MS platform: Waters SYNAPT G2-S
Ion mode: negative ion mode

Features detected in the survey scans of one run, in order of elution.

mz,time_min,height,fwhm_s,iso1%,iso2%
218.008,5.91,1.7e2,2,-,-
174.993,5.94,1.1e2,2,-,-
59.013,5.99,7.3e1,2,-,-
183.066,6.00,1.0e2,2,-,-
232.924,6.03,1.7e2,3,-,-
218.006,6.07,1.2e2,4,-,-
174.992,6.09,1.3e2,2,-,-
223.029,6.11,1.2e2,2,-,-
116.973,6.15,1.7e2,3,-,-
218.005,6.23,1.5e2,1,-,-
223.029,6.25,9.2e1,1,-,-
59.014,6.26,1.3e2,2,-,-
201.025,6.29,1.5e2,3,-,-
183.068,6.29,1.2e2,1,-,-
223.026,6.30,1.1e2,2,-,-
201.024,6.33,1.3e2,1,-,-
218.006,6.33,1.1e2,1,-,-
59.013,6.34,1.5e2,2,-,-
232.925,6.36,1.8e2,2,-,-
218.005,6.37,1.2e2,5,-,-
174.992,6.37,1.0e2,2,-,-
223.030,6.43,1.1e2,4,-,-
284.267,6.46,1.2e2,2,-,-
154.949,6.47,9.4e1,2,-,-
218.006,6.51,1.3e2,4,-,-
174.993,6.53,7.9e1,1,-,-
256.237,6.53,1.2e2,2,-,-
223.026,6.55,1.0e2,2,-,-
232.976,6.57,1.5e2,4,-,-
172.957,6.57,1.4e2,3,-,-
284.266,6.57,1.1e2,2,-,-
174.993,6.59,1.7e2,2,-,-
255.230,6.67,1.7e2,3,-,-
82.954,6.69,1.5e2,7,-,-
232.978,6.70,1.3e2,2,-,-
223.028,6.76,1.7e2,2,-,-
178.049,6.76,9.5e1,1,-,-
172.957,6.77,1.7e2,1,-,-
218.005,6.78,1.4e2,2,-,-
232.925,6.81,1.6e2,5,-,-
